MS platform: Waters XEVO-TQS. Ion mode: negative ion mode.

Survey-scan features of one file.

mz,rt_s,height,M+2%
135.783,21,1.5e6,-
240.714,21,1.2e6,-
264.593,29,1.3e6,-
253.005,34,1.5e6,-
156.847,34,1.5e6,-
632.476,34,1.4e6,-
252.877,40,1.4e6,-
120.994,40,1.3e6,-
93.336,42,1.1e6,-
168.499,45,1.4e6,-
136.680,45,1.3e6,-
293.337,45,1.2e6,-
158.383,47,1.5e6,-
134.567,47,1.4e6,-
632.348,50,1.5e6,-
156.911,50,1.4e6,-
499.207,53,1.3e6,-
60.107,53,1.2e6,-
121.250,55,1.5e6,-
125.860,55,1.4e6,-
269.330,55,9.0e5,-
137.768,58,1.4e6,-
173.300,58,1.4e6,-
452.158,61,1.3e6,-
249.036,61,1.1e6,-
233.224,61,1.1e6,-
88.534,61,9.5e5,-
479.427,63,1.5e6,-
632.476,63,1.4e6,-
232.519,63,1.2e6,-
151.533,66,1.5e6,-
157.039,66,1.5e6,-
150.381,66,1.2e6,-
264.657,66,1.1e6,-
170.676,69,1.5e6,-
256.590,69,1.4e6,-
299.162,69,1.1e6,-
298.778,69,1.0e6,-
152.173,74,1.5e6,-
233.160,74,1.2e6,-
140.393,74,9.7e5,-
232.647,76,1.2e6,-
118.817,76,1.0e6,-
137.960,79,1.4e6,-
227.142,79,1.4e6,-
632.156,79,1.2e6,-
200.894,79,1.1e6,-
135.783,84,1.4e6,-
92.567,84,1.4e6,-
120.866,84,1.3e6,-
120.930,84,1.3e6,-
576.084,87,1.3e6,-
269.202,87,1.3e6,-
88.662,87,1.3e6,-
117.217,87,1.3e6,-
135.719,87,1.3e6,-
114.464,90,1.4e6,-
156.719,90,1.3e6,-
160.752,90,1.0e6,-
576.788,92,9.8e5,-
173.236,95,1.5e6,-
168.627,95,1.3e6,-
169.203,95,1.2e6,-
121.058,95,1.0e6,-
452.158,95,9.7e5,-
266.961,100,1.6e6,-
136.104,100,1.5e6,-
293.145,100,1.2e6,-
265.297,103,1.5e6,-
451.646,103,1.4e6,-
241.034,103,1.2e6,-
276.948,103,1.1e6,-
499.335,105,1.3e6,-
180.855,105,8.6e5,-
265.233,111,1.5e6,-
479.043,113,1.6e6,-
293.017,113,1.2e6,-
157.103,113,1.2e6,-
264.721,113,1.1e6,-
128.101,113,9.5e5,-
269.202,116,1.3e6,-
158.960,116,1.2e6,-
269.010,116,1.1e6,-
160.944,119,1.4e6,-
283.990,119,1.4e6,-
159.024,119,1.3e6,-
117.217,119,1.2e6,-
92.631,121,1.6e6,-
123.939,121,1.5e6,-
264.785,121,1.4e6,-
169.203,121,1.4e6,-
187.065,121,1.2e6,-
160.624,121,8.7e5,-
168.499,124,1.4e6,-
267.154,124,1.4e6,-
268.946,124,1.3e6,-
123.683,124,9.7e5,-
498.247,127,1.6e6,-
479.299,127,1.6e6,-
92.567,127,1.0e6,-
123.747,129,1.5e6,-
499.207,129,1.4e6,-
116.961,129,1.3e6,-
248.908,129,1.2e6,-
146.603,132,1.4e6,-
159.088,132,1.2e6,-
119.137,132,1.1e6,-
156.783,132,9.7e5,-
137.192,134,1.5e6,-
232.903,134,1.3e6,-
137.768,134,1.2e6,-
284.438,137,1.5e6,-
138.088,137,1.3e6,-
95.128,137,1.2e6,-
170.484,137,1.1e6,-
136.104,137,9.9e5,-
121.058,140,1.4e6,-
253.069,140,1.2e6,-
172.724,142,1.4e6,-
120.866,142,1.4e6,-
325.217,142,1.3e6,-
135.719,142,9.8e5,-
284.118,148,1.6e6,-
156.847,148,1.4e6,-
120.738,148,1.1e6,-
181.047,150,1.2e6,-
168.627,153,1.4e6,-
256.270,153,1.4e6,-
95.064,153,1.3e6,-
156.655,153,1.3e6,-
200.829,153,1.2e6,-
298.906,153,1.2e6,-
127.909,153,1.1e6,-
280.725,156,1.6e6,-
151.661,156,1.5e6,-
126.052,156,1.5e6,-
170.932,156,1.4e6,-
479.171,156,1.2e6,-
241.098,156,1.1e6,-
232.967,156,9.1e5,-
240.842,156,7.3e5,-
160.624,158,1.6e6,-
171.124,158,1.3e6,-
125.860,158,1.2e6,-
134.887,158,7.6e5,-
120.802,163,1.4e6,-
92.567,163,1.3e6,-
116.897,163,1.3e6,-
186.809,163,1.0e6,-
217.411,166,1.5e6,-
292.825,166,1.0e6,-
135.911,169,1.4e6,-
159.024,169,1.1e6,-
498.375,171,1.5e6,-
267.218,171,1.4e6,-
123.555,171,1.4e6,-
366.827,171,1.3e6,-
118.945,171,1.1e6,-
146.539,174,1.5e6,-
170.676,174,1.1e6,-
152.301,174,1.1e6,-
123.811,177,1.5e6,-
281.237,177,1.5e6,-
119.009,177,1.4e6,-
174.709,177,1.2e6,-
341.285,177,9.6e5,-
170.740,177,9.3e5,-
264.785,177,8.6e5,-
200.958,179,1.4e6,-
256.462,179,1.4e6,-
88.598,179,1.3e6,-
292.889,179,1.2e6,-
151.597,179,9.2e5,-
114.464,182,1.2e6,-
94.808,182,9.1e5,-
141.417,182,8.7e5,-
284.246,184,1.5e6,-
227.142,184,1.4e6,-
124.131,184,1.3e6,-
125.796,184,1.2e6,-
168.499,184,9.6e5,-
172.276,187,1.6e6,-
125.924,187,1.4e6,-
240.842,187,1.3e6,-
123.683,187,1.3e6,-
255.758,187,1.3e6,-
217.475,187,1.1e6,-
232.839,190,1.5e6,-
135.783,190,1.4e6,-
156.783,190,1.4e6,-
268.754,190,1.3e6,-
268.818,190,1.3e6,-
156.847,190,1.3e6,-
127.845,190,1.2e6,-
120.610,190,1.1e6,-
127.652,190,1.1e6,-
127.588,190,1.1e6,-
200.765,190,1.0e6,-
248.844,190,1.0e6,-
172.468,192,1.6e6,-
114.656,192,1.5e6,-
170.932,192,1.2e6,-
255.886,192,1.1e6,-
499.271,192,1.1e6,-
168.563,192,9.0e5,-
95.128,192,8.4e5,-
168.627,195,1.2e6,-
155.118,195,9.4e5,-
94.872,195,7.0e5,-
200.829,198,1.4e6,-
267.282,198,1.4e6,-
241.098,198,1.3e6,-
59.914,198,9.8e5,-
479.235,198,8.8e5,-
135.847,198,8.7e5,-
283.798,200,1.4e6,-
256.270,200,1.4e6,-
95.000,200,1.1e6,-
479.363,200,9.7e5,-
367.211,203,1.5e6,-
94.744,203,1.5e6,-
123.491,203,1.1e6,-
151.597,203,1.1e6,-
60.107,203,9.4e5,-
498.887,206,1.4e6,-
266.641,206,1.2e6,-
367.019,206,1.2e6,-
479.299,206,1.1e6,-
160.624,206,7.0e5,-
232.583,208,7.3e5,-
284.246,211,1.2e6,-
325.089,211,1.0e6,-
293.145,211,9.1e5,-
119.073,211,8.2e5,-
576.404,211,7.8e5,-
267.218,211,7.6e5,-
137.192,213,1.5e6,-
479.043,213,1.3e6,-
341.029,213,9.8e5,-
216.386,216,1.6e6,-
92.759,216,1.2e6,-
94.936,216,1.2e6,-
170.804,216,8.6e5,-
93.336,219,1.2e6,-
168.755,219,1.2e6,-
127.781,219,1.2e6,-
477.699,219,1.2e6,-
169.203,219,1.1e6,-
165.362,219,1.1e6,-
340.709,219,8.3e5,-
127.909,221,1.5e6,-
158.768,221,1.4e6,-
232.775,221,1.1e6,-
116.704,221,1.1e6,-
186.873,221,9.6e5,-
200.829,224,1.5e6,-
264.913,224,1.3e6,-
92.823,227,9.9e5,-
116.833,229,1.2e6,-
123.619,232,1.3e6,-
200.958,232,1.2e6,-
201.278,232,1.1e6,-
137.832,232,9.5e5,-
266.705,232,9.2e5,-
268.818,232,7.4e5,-
136.680,235,1.4e6,-
158.639,235,1.0e6,-
341.157,237,1.2e6,-
136.616,237,1.2e6,-
180.407,237,1.2e6,-
128.037,237,1.2e6,-
164.401,237,1.1e6,-
93.208,237,1.1e6,-
128.229,240,1.5e6,-
232.711,240,1.5e6,-
136.104,240,1.2e6,-
265.041,240,1.0e6,-
125.860,240,9.5e5,-
174.965,240,8.6e5,-
266.769,240,7.9e5,-
201.150,242,1.2e6,-
284.438,242,1.0e6,-
267.025,242,9.0e5,-
232.967,242,8.6e5,-
141.417,245,1.1e6,-
123.811,245,1.0e6,-
135.911,245,1.0e6,-
92.952,245,8.7e5,-
186.553,245,8.3e5,-
116.576,248,1.2e6,-
157.039,248,1.1e6,-
125.924,248,1.1e6,-
341.349,248,8.9e5,-
119.201,250,1.4e6,-
152.173,250,1.4e6,-
119.265,250,1.1e6,-
255.822,250,1.1e6,-
266.897,253,1.3e6,-
135.783,253,9.3e5,-
187.321,253,7.9e5,-
256.270,256,1.5e6,-
283.670,256,1.5e6,-
450.942,256,1.4e6,-
499.143,256,1.4e6,-
498.823,256,1.4e6,-
120.610,256,1.3e6,-
283.926,256,7.2e5,-
123.683,258,1.5e6,-
151.725,258,1.3e6,-
240.842,258,8.7e5,-
450.814,261,1.5e6,-
136.040,261,1.4e6,-
284.182,261,1.4e6,-
449.597,261,1.3e6,-
152.237,261,1.1e6,-
165.746,261,1.0e6,-
256.526,264,1.4e6,-
156.911,264,1.1e6,-
118.817,264,1.1e6,-
123.939,264,1.0e6,-
88.534,264,1.0e6,-
268.690,266,1.4e6,-
201.022,266,1.4e6,-
340.709,266,1.3e6,-
114.464,266,1.3e6,-
117.217,266,9.5e5,-
120.482,266,8.8e5,-
451.518,269,1.5e6,-
151.789,269,1.3e6,-
125.860,269,1.2e6,-
265.233,271,1.6e6,-
499.015,271,1.5e6,-
114.528,271,1.4e6,-
137.320,271,1.4e6,-
266.769,271,1.3e6,-
94.616,271,1.3e6,-
232.903,271,1.3e6,-
451.646,271,1.1e6,-
200.701,271,1.1e6,-
341.221,271,1.1e6,-
201.086,271,1.0e6,-
232.711,271,9.4e5,-
267.346,271,9.2e5,-
283.990,274,1.6e6,-
152.045,274,1.4e6,-
124.131,274,8.5e5,-
241.098,274,7.4e5,-
127.845,277,1.5e6,-
77.009,277,1.0e6,-
232.967,277,8.6e5,-
136.104,277,8.6e5,-
146.475,279,1.4e6,-
267.154,282,1.6e6,-
478.595,282,1.4e6,-
95.128,282,1.3e6,-
172.468,282,1.0e6,-
127.909,282,1.0e6,-
158.703,282,8.1e5,-
158.575,282,8.0e5,-
93.144,285,1.6e6,-
265.169,285,1.1e6,-
156.719,285,1.1e6,-
156.975,285,1.1e6,-
284.054,285,1.1e6,-
210.881,287,1.1e6,-
116.512,287,1.0e6,-
118.945,290,1.4e6,-
268.882,290,1.3e6,-
123.747,290,1.0e6,-
266.641,293,1.2e6,-
283.926,293,1.2e6,-
340.709,293,1.1e6,-
201.278,293,9.7e5,-
136.552,295,1.5e6,-
141.417,295,1.4e6,-
93.272,295,1.2e6,-
266.513,295,1.2e6,-
451.454,295,1.1e6,-
201.214,295,1.0e6,-
136.616,298,1.5e6,-
341.029,298,1.5e6,-
93.208,298,9.4e5,-
341.093,300,1.4e6,-
186.617,300,8.9e5,-
127.781,300,7.9e5,-
255.950,303,1.5e6,-
265.105,303,1.3e6,-
340.773,303,1.3e6,-
498.823,303,1.3e6,-
232.967,303,1.2e6,-
126.116,303,1.2e6,-
477.699,303,1.0e6,-
284.182,303,7.5e5,-
157.039,306,1.2e6,-
125.604,308,1.5e6,-
116.704,308,1.4e6,-
169.011,308,1.1e6,-
197.116,308,1.1e6,-
119.265,308,1.0e6,-
154.670,308,8.0e5,-
